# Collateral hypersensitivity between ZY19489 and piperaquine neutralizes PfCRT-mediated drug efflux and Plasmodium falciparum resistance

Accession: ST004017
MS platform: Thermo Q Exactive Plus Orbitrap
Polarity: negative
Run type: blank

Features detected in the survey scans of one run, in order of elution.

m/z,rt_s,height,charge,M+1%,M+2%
510.428,1291,1.1e5,1,33,-
461.340,1291,6.7e4,-,-,-
470.350,1291,5.7e4,-,-,-
482.332,1291,5.4e4,-,-,-
517.440,1292,2.2e5,1,26,-
392.245,1292,1.4e5,-,-,-
399.360,1292,3.4e5,1,25,-
388.287,1292,7.0e4,-,-,-
598.517,1292,6.6e4,-,-,-
457.285,1292,6.5e4,-,-,-
461.377,1292,6.1e4,-,-,-
516.444,1292,5.5e4,-,-,-
269.213,1293,3.9e5,1,17,-
393.313,1293,3.6e5,1,25,-
417.221,1293,9.0e4,-,-,-
442.330,1293,7.5e4,-,-,-
430.282,1293,6.8e4,-,-,-
411.243,1293,6.6e4,-,-,-
561.447,1293,5.9e4,-,-,-
515.350,1293,5.7e4,-,-,-
511.376,1294,1.4e5,1,24,-
646.190,1294,1.3e5,1,40,-
674.185,1294,2.0e5,1,42,-
313.250,1294,8.5e4,-,-,-
533.433,1294,8.1e4,-,-,-
267.233,1294,7.5e4,-,-,-
373.308,1294,6.3e4,-,-,-
306.208,1295,4.8e5,1,19,-
489.278,1295,8.3e4,-,-,-
299.260,1295,3.8e5,1,18,-
531.456,1295,2.3e5,1,34,-
371.329,1295,1.8e5,1,23,-
575.463,1295,5.8e4,-,-,-
551.442,1295,5.5e4,-,-,-
254.249,1295,5.4e4,-,-,-
472.413,1296,1.4e5,1,29,-
339.302,1296,1.1e5,-,-,-
412.392,1296,9.6e4,-,-,-
416.302,1296,9.6e4,-,-,-
361.272,1296,9.2e4,-,-,-
477.370,1296,8.2e4,-,-,-
530.460,1296,5.4e4,-,-,-
431.313,1297,4.0e5,1,22,-
499.340,1297,1.3e5,-,-,-
407.270,1297,1.1e5,-,-,-
417.298,1297,7.1e4,-,-,-
345.277,1297,7.0e4,-,-,-
401.259,1297,5.9e4,-,-,-
512.407,1298,1.2e5,1,32,-
377.252,1298,6.8e4,-,-,-
372.313,1298,6.8e4,-,-,-
519.400,1298,3.9e5,1,29,-
404.306,1298,2.8e5,-,-,-
334.241,1298,1.6e5,-,-,-
378.249,1298,1.4e5,-,-,-
406.303,1298,8.5e4,-,-,-
431.324,1298,7.6e4,-,-,-
495.379,1299,3.7e5,1,23,-
471.345,1299,1.6e5,1,23,-
745.651,1299,8.6e4,1,45,-
364.298,1299,6.1e4,-,-,-
304.229,1300,4.1e5,1,20,-
474.397,1300,4.1e5,-,-,-
518.404,1300,1.9e5,-,-,-
827.759,1300,6.9e4,1,49,-
573.374,1300,6.7e4,-,-,-
373.263,1300,1.6e5,-,-,-
445.321,1300,1.6e5,1,28,25
376.287,1300,7.0e4,-,-,-
408.332,1300,6.5e4,-,-,-
472.340,1300,6.0e4,-,-,-
412.319,1302,8.9e4,-,-,-
442.337,1302,5.9e4,-,-,-
337.206,1302,4.4e5,1,18,-
495.345,1302,1.5e5,1,27,-
467.386,1302,1.2e5,1,31,-
457.358,1302,7.9e4,-,-,-
466.318,1302,7.8e4,-,-,-
421.381,1302,6.0e4,-,-,-
528.475,1303,3.2e5,1,35,-
454.355,1303,2.6e5,1,27,24
403.274,1303,1.3e5,-,-,-
314.271,1303,9.4e4,-,-,-
477.311,1303,6.1e4,-,-,-
431.342,1303,6.0e4,-,-,-
395.365,1304,2.5e5,1,27,-
394.333,1304,7.5e4,-,-,-
330.266,1304,7.4e4,-,-,-
443.386,1304,4.4e5,1,27,-
397.381,1304,3.3e5,1,30,-
501.355,1304,8.2e4,-,-,-
332.224,1305,1.5e5,-,-,-
448.308,1305,1.1e5,-,-,-
377.274,1305,8.6e4,-,-,-
460.376,1305,3.0e5,1,24,-
458.361,1305,6.4e4,-,-,-
487.339,1305,5.8e4,-,-,-
335.271,1305,5.8e4,-,-,-
378.338,1306,1.3e5,1,31,-
429.371,1306,1.1e5,-,-,-
